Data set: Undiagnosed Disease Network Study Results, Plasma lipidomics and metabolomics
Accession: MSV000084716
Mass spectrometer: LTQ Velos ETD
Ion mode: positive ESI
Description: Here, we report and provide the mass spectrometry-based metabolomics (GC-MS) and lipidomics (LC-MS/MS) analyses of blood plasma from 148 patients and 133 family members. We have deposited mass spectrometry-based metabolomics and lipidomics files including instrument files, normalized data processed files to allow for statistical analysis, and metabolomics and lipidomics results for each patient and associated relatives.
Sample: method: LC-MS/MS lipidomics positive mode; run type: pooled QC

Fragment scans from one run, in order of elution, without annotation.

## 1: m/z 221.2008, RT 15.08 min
strong (>30%): 203.0634
medium (5-30%): 123.1173 161.0566 163.1702 164.8774 175.1430 179.1671 180.1385 189.1320 193.1651
weak (<5%): 105.0202 107.1067 118.9999 125.1070 132.9755 136.0776 139.0772 147.0040 149.9040 151.1884 157.9772 204.1457

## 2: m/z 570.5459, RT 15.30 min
strong (>30%): 225.1527 272.2998
medium (5-30%): 121.0259 122.9893 135.0087 149.0767 254.2552 271.2971 328.3947 496.5565 553.5172
weak (<5%): 137.0297 151.0695 153.0313 158.0907 163.0432 172.1087 207.1971 371.2477 514.5021 552.5537

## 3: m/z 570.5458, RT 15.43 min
strong (>30%): 225.1673 272.3029
medium (5-30%): 120.9919 123.0035 135.0257 137.0356 149.0562 254.2763 271.3165 328.3330 496.5801 514.2978 553.5190
weak (<5%): 125.1419 151.0799 153.0582 158.1466 163.0663 172.1623 207.2411 371.3200

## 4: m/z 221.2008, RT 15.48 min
strong (>30%): 203.2043
medium (5-30%): 93.1030 109.0806 113.1523 124.9076 133.0009 147.1007 149.0522 161.1899 163.0863 164.1755 175.1700 177.2234 179.1594 189.0730 193.2256
weak (<5%): 111.0913 123.1305 137.0514 159.1074 161.8995 179.9775

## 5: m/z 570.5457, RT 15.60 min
strong (>30%): 225.1731 272.2810
medium (5-30%): 123.0319 134.9897 149.0036 254.2707 271.3056 328.3304 496.5465 514.3660 553.4863
weak (<5%): 121.0162 125.0462 137.1250 151.0686 153.0405 158.1497 163.1735 172.2247 207.2180 283.1547

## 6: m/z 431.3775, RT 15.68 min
strong (>30%): 165.0711 166.0530
medium (5-30%): 163.1133 164.0963 167.0753 175.1103 176.1066 177.0912 191.1009 192.1149 205.1447 206.1243 207.1428 219.1757 220.1316 402.4065 403.4107 412.4459 413.4205
weak (<5%): 149.0599 150.0313 151.0396 178.0648 179.0959 193.1076 202.1423 203.1201 221.1558 234.1561 290.2479 304.2930 318.2793 332.3552 346.3897 360.4072 374.3568

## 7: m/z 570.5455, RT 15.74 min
strong (>30%): 225.1353 272.2524
medium (5-30%): 135.0218 149.0283 254.2506 271.2637 328.2941 496.5111
weak (<5%): 121.0046 123.1069 125.0994 137.0249 151.1006 153.0264 158.1066 163.0423 172.1122 207.1151 253.2051 514.6018 553.3889

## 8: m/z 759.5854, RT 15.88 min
strong (>30%): 184.0404 629.4917 635.5546 699.4612 700.6514 741.6144 742.5785
medium (5-30%): 281.0628 283.1804 299.2659 311.3013 327.3312 339.2726 429.3267 439.2825 502.7982 504.3320 529.3651 555.3387 570.8373 574.7280 585.3771 587.3820 592.6846 596.4798 618.4959 641.4873 669.6989 671.3348 701.5725 716.5999 717.6795 729.3628 730.4595 743.7589 747.9359

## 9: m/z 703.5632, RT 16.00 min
strong (>30%): 184.0321
medium (5-30%): 185.0047 684.6030 685.6328
weak (<5%): 186.0167

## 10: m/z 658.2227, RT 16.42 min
strong (>30%): 237.0791 238.0798 239.0759
medium (5-30%): 163.0604
weak (<5%): 311.0981 312.0989 313.0949

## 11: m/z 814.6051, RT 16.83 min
strong (>30%): 755.5355
medium (5-30%): 631.5513 756.7400
weak (<5%): 184.0214 782.7194 797.0635

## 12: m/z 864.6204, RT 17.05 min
strong (>30%): 806.6085
medium (5-30%): 604.5413 779.6340 804.5521 805.6721 808.4952 847.6787
weak (<5%): 524.2818 526.4445 561.4402 580.3240 603.6025 623.5963 642.0484 643.6219 668.6523 681.4340 721.6992 802.6717 828.6632 832.6314 846.7036
